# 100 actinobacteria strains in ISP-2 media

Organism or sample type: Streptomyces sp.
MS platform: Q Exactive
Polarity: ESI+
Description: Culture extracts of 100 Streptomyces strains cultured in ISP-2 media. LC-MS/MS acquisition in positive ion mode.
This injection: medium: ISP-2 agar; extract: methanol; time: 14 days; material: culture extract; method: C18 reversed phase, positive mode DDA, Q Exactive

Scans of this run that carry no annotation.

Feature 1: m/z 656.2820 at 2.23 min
<peaks>
215.0476=29
217.0631=24
255.0790=25
298.0850=30
299.0686=41
314.0555=37
315.0636=42
366.1474=31
379.1433=63
397.1290=44
397.1534=95
412.1404=33
414.1558=359
468.1673=68
496.1616=277
537.2242=40
538.2268=51
596.2615=30
620.2644=36
637.2578=26
638.2726=135
656.2819=1000
</peaks>

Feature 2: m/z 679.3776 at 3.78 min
<peaks>
210.0737=191
264.1570=229
268.1156=36
278.0838=40
292.0993=31
336.0894=35
336.1781=1000
337.1814=106
366.1888=833
367.1920=85
</peaks>

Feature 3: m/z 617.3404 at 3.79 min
<peaks>
210.0737=201
292.0995=30
304.1519=56
336.1781=1000
337.1814=101
</peaks>

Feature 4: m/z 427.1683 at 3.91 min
<peaks>
268.1154=1000
269.1187=120
427.1686=141
</peaks>

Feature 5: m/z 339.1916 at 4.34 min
<peaks>
165.0910=83
172.0605=98
175.0753=48
217.0860=54
235.0965=320
249.1120=65
259.0965=212
276.1231=142
277.1071=1000
278.1104=99
294.1334=34
</peaks>

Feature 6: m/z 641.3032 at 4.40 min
<peaks>
250.1047=37
304.1883=182
348.0531=40
348.1781=1000
349.1815=108
</peaks>

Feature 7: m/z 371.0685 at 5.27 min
<peaks>
330.0421=131
330.1312=622
331.1349=33
348.0529=1000
349.0562=91
353.0586=40
371.0689=554
</peaks>

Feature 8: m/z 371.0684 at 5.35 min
<peaks>
312.0316=39
330.0422=146
330.1311=193
348.0528=1000
349.0556=101
371.0687=566
</peaks>

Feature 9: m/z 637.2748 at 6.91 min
<peaks>
155.0104=106
173.0210=34
291.0028=40
311.2580=1000
312.2613=117
</peaks>

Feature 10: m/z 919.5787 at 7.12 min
<peaks>
313.2736=1000
314.2769=105
325.2736=398
326.2772=46
448.2814=39
</peaks>

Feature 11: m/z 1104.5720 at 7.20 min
<peaks>
155.0103=69
276.1075=35
282.2789=43
313.2736=1000
314.2769=104
325.2736=577
326.2767=45
393.2397=81
436.2820=99
454.2921=49
</peaks>

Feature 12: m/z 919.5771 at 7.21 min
<peaks>
111.0805=38
123.0416=35
123.0805=52
155.0105=69
216.0635=37
251.2368=43
282.2791=60
313.2736=1000
314.2772=87
325.2735=962
326.2769=91
393.2397=139
405.2401=43
436.2819=190
448.2821=100
454.2919=87
466.2931=35
</peaks>

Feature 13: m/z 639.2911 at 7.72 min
<peaks>
155.0104=80
313.2737=1000
314.2772=113
</peaks>

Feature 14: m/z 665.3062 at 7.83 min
<peaks>
155.0104=107
173.0210=36
229.0473=31
291.0027=43
339.2895=1000
340.2928=132
</peaks>

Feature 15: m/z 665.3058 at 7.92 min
<peaks>
155.0104=102
173.0210=36
291.0027=37
339.2893=1000
340.2927=122
</peaks>

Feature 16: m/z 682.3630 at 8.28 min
<peaks>
123.0415=45
469.1166=40
525.1797=304
526.1840=56
527.1851=47
528.1895=87
581.2426=1000
582.2458=209
583.2471=71
584.2513=175
585.2544=56
637.3054=284
638.3083=62
640.3144=31
</peaks>

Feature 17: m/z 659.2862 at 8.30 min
<peaks>
100.1310=59
111.0801=68
113.0462=62
123.0416=232
123.0803=173
127.0820=59
137.0576=97
181.0836=137
193.0833=99
195.0999=81
209.0784=81
329.1568=124
347.0797=72
400.4475=64
447.9484=73
659.2878=1000
</peaks>

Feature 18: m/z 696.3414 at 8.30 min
<peaks>
393.0861=33
469.1180=38
525.1802=423
526.1839=66
581.2429=1000
582.2460=180
637.3053=189
638.3091=49
</peaks>

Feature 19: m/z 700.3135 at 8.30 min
<peaks>
659.2874=1000
660.2906=204
700.3140=130
</peaks>

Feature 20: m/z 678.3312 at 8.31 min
<peaks>
337.0236=34
393.0862=51
469.1176=71
525.1801=533
526.1834=72
581.2430=1000
582.2462=164
637.3054=120
</peaks>

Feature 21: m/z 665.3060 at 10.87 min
<peaks>
155.0104=110
173.0212=36
291.0027=39
339.2895=1000
340.2930=119
</peaks>
